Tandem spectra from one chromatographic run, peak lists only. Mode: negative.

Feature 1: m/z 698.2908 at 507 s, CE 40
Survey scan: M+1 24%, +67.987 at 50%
strong (>30%): 213.9054 300.9997
medium (5-30%): 213.9305 112.9850

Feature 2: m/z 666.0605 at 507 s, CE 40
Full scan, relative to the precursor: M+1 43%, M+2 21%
strong (>30%): 666.0605
medium (5-30%): 300.9789 184.0425 301.0148 313.0125 344.7552 131.9022

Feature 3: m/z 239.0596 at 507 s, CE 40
strong (>30%): 223.0279 102.9556
medium (5-30%): 91.0209 223.0047
weak (<5%): 74.9896 112.9859 218.9901 149.0107 222.9935 190.9952 206.9995 178.9953 171.0064

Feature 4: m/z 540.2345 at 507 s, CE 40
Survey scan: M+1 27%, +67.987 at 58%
strong (>30%): 540.2347 152.9949 78.9579
medium (5-30%): 262.0140 453.2102 280.0235 96.9694 205.9864 300.9974
weak (<5%): 277.2225 174.9772 60.0257 480.3158 192.9891 266.1678 175.9286

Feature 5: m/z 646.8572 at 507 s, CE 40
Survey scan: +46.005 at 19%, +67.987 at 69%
strong (>30%): 300.9917 62.5025
medium (5-30%): 399.7514 62.4993 446.6410 98.5257 89.5356 314.6790

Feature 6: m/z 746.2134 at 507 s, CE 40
strong (>30%): 279.2327 255.2328
medium (5-30%): 78.9577 281.2484 152.9948 300.9887 282.2514 280.2362 256.2358
weak (<5%): 710.5948 391.2292 283.2575 479.8861 171.0067 155.8864 185.0980 59.0181 130.8736

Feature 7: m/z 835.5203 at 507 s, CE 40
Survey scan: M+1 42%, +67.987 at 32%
strong (>30%): 300.9929 432.0031
medium (5-30%): 129.0518 73.8914

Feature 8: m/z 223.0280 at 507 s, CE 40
strong (>30%): 223.0280
medium (5-30%): 74.9896 149.0087
weak (<5%): 206.9966 215.9886 93.0002 202.9926 154.9957 182.9893 116.9961 92.9946

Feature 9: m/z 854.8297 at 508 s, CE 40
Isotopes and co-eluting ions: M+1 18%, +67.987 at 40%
strong (>30%): 301.0158 300.9642 709.3224 807.8931 254.9997 463.2036

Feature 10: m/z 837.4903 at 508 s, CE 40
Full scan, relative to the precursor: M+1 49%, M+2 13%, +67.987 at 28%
strong (>30%): 214.1404 214.1665
medium (5-30%): 301.0100 279.2349 559.2898 605.3275 70.9677 199.1663 370.8497 170.1648 89.9235 383.1100

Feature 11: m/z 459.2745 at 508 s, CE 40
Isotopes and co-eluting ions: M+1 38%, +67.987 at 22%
strong (>30%): 399.2164 300.9955 98.0009
medium (5-30%): 99.0085 53.9810 451.4399

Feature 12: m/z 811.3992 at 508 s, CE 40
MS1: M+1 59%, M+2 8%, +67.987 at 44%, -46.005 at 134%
strong (>30%): 300.9725 301.0156 713.2462
medium (5-30%): 159.2017 532.7554 345.9038 63.9889 502.3657 440.2090

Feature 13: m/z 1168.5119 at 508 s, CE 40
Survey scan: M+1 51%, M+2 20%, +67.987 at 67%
strong (>30%): 300.9753 233.2688 217.0511 565.3307

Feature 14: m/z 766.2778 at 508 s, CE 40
strong (>30%): 279.2334
medium (5-30%): 301.0055 159.1504 536.5716 67.8811 78.9580 159.1662 63.8883 76.9614

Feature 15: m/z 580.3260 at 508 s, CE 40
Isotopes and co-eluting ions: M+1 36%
strong (>30%): 295.2291 301.0098 520.3125 300.9677
medium (5-30%): 177.9842 112.9853 102.9563 259.7912 434.0486 480.1273 240.8170 147.8999 181.0725 64.9837 241.2386

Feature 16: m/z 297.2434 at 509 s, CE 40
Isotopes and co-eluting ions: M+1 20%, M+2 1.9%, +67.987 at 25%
strong (>30%): 297.2434
weak (<5%): 279.2324 256.9875 157.0882 228.9919 132.9808 276.9925 160.9765 251.2409 295.2308

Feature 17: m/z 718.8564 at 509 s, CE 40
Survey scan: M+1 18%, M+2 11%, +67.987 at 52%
strong (>30%): 300.9990 416.7439 659.9703 575.1401 163.0197

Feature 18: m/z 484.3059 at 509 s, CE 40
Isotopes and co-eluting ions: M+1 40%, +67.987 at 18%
strong (>30%): 312.2908 300.9967
medium (5-30%): 189.0215 484.3127 145.0300 463.4832 179.0360 138.1149

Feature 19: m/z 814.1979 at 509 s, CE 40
strong (>30%): 301.0045 392.2362 464.2449 353.8392 76.8720 182.7873 536.8355

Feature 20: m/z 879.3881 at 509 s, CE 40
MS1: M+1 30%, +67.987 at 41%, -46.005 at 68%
strong (>30%): 301.0117 300.9675 713.2234 713.3675
medium (5-30%): 132.0712 312.6806 97.0695 78.1052

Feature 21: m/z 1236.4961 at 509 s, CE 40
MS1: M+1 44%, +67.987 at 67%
strong (>30%): 301.0103 300.9527
medium (5-30%): 188.8400 582.9806 1116.3882 259.2007 123.8772

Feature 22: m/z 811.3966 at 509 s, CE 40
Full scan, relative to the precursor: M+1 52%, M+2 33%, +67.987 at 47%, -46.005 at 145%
strong (>30%): 300.9792 711.9719
medium (5-30%): 301.0219 241.1452 285.9719 681.2065

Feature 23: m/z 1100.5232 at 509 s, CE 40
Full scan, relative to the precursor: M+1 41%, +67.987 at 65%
strong (>30%): 300.9915
medium (5-30%): 112.9855 710.2304 710.3522 110.0033 506.6026 160.9570

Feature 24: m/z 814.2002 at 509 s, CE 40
strong (>30%): 300.9840 709.7739
medium (5-30%): 432.9904 110.0654 232.9679 405.0094

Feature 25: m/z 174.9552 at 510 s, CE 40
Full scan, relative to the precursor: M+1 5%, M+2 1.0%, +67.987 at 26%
strong (>30%): 146.9602
medium (5-30%): 118.9651 174.9553
weak (<5%): 160.9758

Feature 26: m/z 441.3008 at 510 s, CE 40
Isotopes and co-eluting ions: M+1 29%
strong (>30%): 441.3011
medium (5-30%): 397.3113
weak (<5%): 371.2962 214.1116 399.2905 174.9558 381.2816 304.9128 355.3026 146.9605 122.0375 81.0341 301.0069 135.0458 329.2545 214.1377 311.1724

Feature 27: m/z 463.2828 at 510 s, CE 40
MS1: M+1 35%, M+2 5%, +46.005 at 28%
strong (>30%): 463.2830
medium (5-30%): 214.9479
weak (<5%): 421.2744 122.0362 300.9834 190.9310 419.3012 146.9395 135.0456 102.9483 395.3951 258.9187 374.1104 356.7166 222.1022 78.9585 58.9743

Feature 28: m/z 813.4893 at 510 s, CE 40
strong (>30%): 216.2642 300.9897
medium (5-30%): 279.2318 601.9235 255.2361 116.9239 180.0874 554.9554

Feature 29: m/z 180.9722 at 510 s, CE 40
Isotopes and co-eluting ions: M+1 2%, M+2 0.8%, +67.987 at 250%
strong (>30%): 112.9844
weak (<5%): 101.0232 89.0233 71.0126 166.0270 59.0124 149.0082 68.9950 112.9605 151.0040 161.0031

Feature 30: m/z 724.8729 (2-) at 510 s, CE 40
strong (>30%): 397.1356 398.1376 300.9811 279.2326 280.2368 678.3800
medium (5-30%): 415.1461 101.0228 710.8398 112.9839 416.1479 125.0231 189.0998 406.6834 618.8138 270.8894 581.3131 129.8217 175.4655 101.7197 122.8414

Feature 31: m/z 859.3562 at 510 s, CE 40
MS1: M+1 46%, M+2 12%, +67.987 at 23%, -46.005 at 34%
strong (>30%): 300.9844
medium (5-30%): 112.9855 152.0573 398.1977 272.1280 831.8926 97.0570

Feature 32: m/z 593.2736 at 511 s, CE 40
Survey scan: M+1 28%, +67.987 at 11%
strong (>30%): 593.2739 152.9951 215.1499
medium (5-30%): 78.9580 277.2180 241.0110 215.1770 301.0135 300.9750 96.9691 174.9567 315.0496
weak (<5%): 65.9189 58.0737

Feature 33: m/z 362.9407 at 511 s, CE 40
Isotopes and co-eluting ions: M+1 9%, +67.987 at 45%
strong (>30%): 158.9778 130.9826 226.9659
medium (5-30%): 295.2285 301.0017 114.9877 302.9868 322.9953
weak (<5%): 331.3013 314.9918 317.2165 86.9929 94.0257 349.3660 174.9571 74.0931 300.3456

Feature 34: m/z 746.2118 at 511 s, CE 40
strong (>30%): 279.2330 255.2329
medium (5-30%): 78.9579 280.2361 281.2480 282.2529 152.9950 256.2362 300.9891
weak (<5%): 171.0068 96.9689 234.2492 100.0207 148.9761

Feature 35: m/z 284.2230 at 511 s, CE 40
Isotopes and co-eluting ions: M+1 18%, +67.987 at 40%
strong (>30%): 284.2234 74.0235
medium (5-30%): 240.2359
weak (<5%): 148.9565 194.9190 102.9580 108.9688

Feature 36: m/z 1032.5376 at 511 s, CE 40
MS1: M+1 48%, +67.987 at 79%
strong (>30%): 300.9949
medium (5-30%): 112.9853 710.1204 174.0479 381.7592 952.3619 854.3679

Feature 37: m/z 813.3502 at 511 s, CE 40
strong (>30%): 213.8137 213.7875
medium (5-30%): 301.0087 279.2361 300.9662 514.5097 108.0413 237.0460 104.0000 185.2063 173.0079

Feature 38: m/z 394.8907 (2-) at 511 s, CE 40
strong (>30%): 146.9376 190.9281 102.9476 214.7741 214.7350
medium (5-30%): 221.7075 258.9191 375.0034 354.9977 300.9727 221.6861 221.7278 301.0084 112.9857 97.4972 701.1309 146.9606 783.3926 144.6071 209.7254 142.0609 214.8113

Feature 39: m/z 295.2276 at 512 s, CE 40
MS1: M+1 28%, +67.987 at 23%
strong (>30%): 295.2280 158.9778
medium (5-30%): 130.9827 277.2170 114.9876 226.9678
weak (<5%): 251.2401 178.9939 195.1386 171.1015 102.9884 226.9930 254.9882 164.9271 206.9871 86.9932 258.9985

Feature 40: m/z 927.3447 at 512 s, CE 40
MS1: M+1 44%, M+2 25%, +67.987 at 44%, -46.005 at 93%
strong (>30%): 216.6759
medium (5-30%): 300.9821 166.2585 122.1760 75.4154

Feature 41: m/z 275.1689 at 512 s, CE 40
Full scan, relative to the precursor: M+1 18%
strong (>30%): 275.1689 79.9562
medium (5-30%): 119.9877 254.9907
weak (<5%): 206.8979 235.0023 206.9890 178.9941 92.9953 140.9962 156.9221 214.9966 193.1600 159.1022

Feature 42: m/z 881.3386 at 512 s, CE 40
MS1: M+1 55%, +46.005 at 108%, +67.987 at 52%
strong (>30%): 214.3126
medium (5-30%): 300.9962 62.4240 214.3378 596.5759 517.5115 89.8153

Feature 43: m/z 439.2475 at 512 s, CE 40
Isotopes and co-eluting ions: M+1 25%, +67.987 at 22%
strong (>30%): 371.2597 439.2533
medium (5-30%): 218.0965 300.9815 214.2691 135.0448 146.9617 269.2558 152.9961 57.9647 111.0938 251.0737 306.8280 115.0372

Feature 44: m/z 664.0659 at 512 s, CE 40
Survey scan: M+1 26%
strong (>30%): 664.0663 301.0065
medium (5-30%): 300.9634 97.9312 407.0752 343.3187 305.7433
weak (<5%): 100.1309 57.0388

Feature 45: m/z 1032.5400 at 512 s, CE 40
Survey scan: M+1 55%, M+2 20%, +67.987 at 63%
strong (>30%): 301.0107 300.9679 112.9857 710.5246
medium (5-30%): 278.6976 856.8220 251.0320 532.0954 447.7353 430.3776 161.8595 785.4579 219.0993 486.9011 248.9685 77.9993

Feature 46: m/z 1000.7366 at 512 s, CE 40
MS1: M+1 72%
strong (>30%): 279.2328 1000.7396
medium (5-30%): 78.9585 300.9979 821.0905 152.9968 372.4606 141.9424

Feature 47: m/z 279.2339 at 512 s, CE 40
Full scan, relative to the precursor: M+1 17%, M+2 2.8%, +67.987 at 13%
strong (>30%): 62.5341 96.9594 82.8496 132.7541 62.5687 53.9613 224.5346
medium (5-30%): 79.2244

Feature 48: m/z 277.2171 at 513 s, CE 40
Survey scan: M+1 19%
strong (>30%): 277.2172
weak (<5%): 214.9429 79.9563 59.0131 233.2278 214.9687

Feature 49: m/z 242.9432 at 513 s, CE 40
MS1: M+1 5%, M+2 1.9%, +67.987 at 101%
strong (>30%): 174.9554 146.9602
medium (5-30%): 118.9651 197.1906
weak (<5%): 160.9764 216.1667 202.9925

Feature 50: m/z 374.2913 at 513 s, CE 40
strong (>30%): 374.2913 214.0673
medium (5-30%): 102.9556 214.0409 300.9951 74.0234 255.2331 118.0497 225.2218
weak (<5%): 356.2797 358.0134 238.9319 253.2186 280.7006 98.0232 234.2096

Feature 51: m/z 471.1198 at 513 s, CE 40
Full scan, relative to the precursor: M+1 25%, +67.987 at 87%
strong (>30%): 112.9845 215.1265 267.1579 199.1694
medium (5-30%): 300.9944 335.2249 180.9738 244.2914 335.1486 365.9769 159.1421 70.9608 92.0187 126.9430

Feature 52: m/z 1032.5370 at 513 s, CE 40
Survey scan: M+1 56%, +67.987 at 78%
strong (>30%): 300.9738 112.9851 301.0087 637.8873 641.2454 126.9939 76.8889

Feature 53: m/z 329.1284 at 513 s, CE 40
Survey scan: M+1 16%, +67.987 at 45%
strong (>30%): 329.1285
medium (5-30%): 299.1175 146.9600 301.1336 199.1694 160.9782 118.9666 297.1078
weak (<5%): 146.9239 288.9940 268.9864 309.0028 240.9926 172.9777 313.1006 90.9329 315.1160 215.7575 300.9751 192.9301 90.9704

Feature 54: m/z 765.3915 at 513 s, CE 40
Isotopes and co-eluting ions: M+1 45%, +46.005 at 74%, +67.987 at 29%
strong (>30%): 300.9892
medium (5-30%): 503.1682 540.5668 519.7387 255.3015 448.9178 132.8625 205.1601 68.9271

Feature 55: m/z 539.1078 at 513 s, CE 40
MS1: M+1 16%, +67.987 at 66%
strong (>30%): 112.9845 267.1579
medium (5-30%): 199.1721 301.0105 300.9686 180.9734 248.9629 403.1388 402.9005

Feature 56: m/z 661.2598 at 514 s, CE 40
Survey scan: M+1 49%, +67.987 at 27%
strong (>30%): 217.9855 593.2756 217.9594
medium (5-30%): 92.9557 420.0796 301.0056 125.1546 179.0266 95.9118

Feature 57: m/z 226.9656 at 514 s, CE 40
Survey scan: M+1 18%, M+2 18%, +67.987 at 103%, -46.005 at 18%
strong (>30%): 158.9777 130.9826
medium (5-30%): 114.9876 102.9878 178.9944 142.9935 206.9897 163.0004 86.9936 181.0722
weak (<5%): 140.9958 187.0011 70.9981 210.9750 207.0087 92.9955 166.9954 159.0042 185.1413

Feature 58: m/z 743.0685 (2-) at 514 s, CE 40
strong (>30%): 279.2330 255.2330
medium (5-30%): 300.9772 277.2175 710.3251 280.2363 256.2366
weak (<5%): 283.2638 168.0420 278.2216 480.3096 152.9943 281.2476 224.0697 112.9845 160.4388 109.3740 226.2620 135.7475 167.8356 125.1992 507.0011

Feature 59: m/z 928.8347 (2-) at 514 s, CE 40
strong (>30%): 301.0076 300.9662
medium (5-30%): 710.0286 397.1515 449.0099 332.7539

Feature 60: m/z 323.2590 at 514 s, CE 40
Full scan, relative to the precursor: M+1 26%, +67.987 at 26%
strong (>30%): 323.2592
medium (5-30%): 305.2481 301.0091 223.1732 302.9934 199.1365 300.9683
weak (<5%): 216.9917 219.0073 178.9948 211.1353 186.9396 211.1714 199.0014 255.2341 255.2019 242.9898 78.9580 254.9297 282.9856 303.1867 113.9947

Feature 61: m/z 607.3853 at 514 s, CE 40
strong (>30%): 300.9793 361.9420 211.2371 70.9899

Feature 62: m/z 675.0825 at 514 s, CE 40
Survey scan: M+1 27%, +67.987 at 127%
strong (>30%): 300.9955
medium (5-30%): 626.7943 112.9854 574.9340 529.8494 51.8944 75.9927 333.0282 246.2863 189.9846

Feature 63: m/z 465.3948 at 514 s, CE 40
strong (>30%): 300.9840 329.1287 421.4056 240.2043 174.9576
medium (5-30%): 146.9617 239.2041 299.1206 78.9585 391.0343 192.9299 123.9788 273.0798

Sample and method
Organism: Triticum aestivum
MS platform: Thermo Q Exactive HF-X Orbitrap
Method: negative polarity, C18
Material: grain
Strain: Zhoumai 22
Extract: 80% methanol
Sample: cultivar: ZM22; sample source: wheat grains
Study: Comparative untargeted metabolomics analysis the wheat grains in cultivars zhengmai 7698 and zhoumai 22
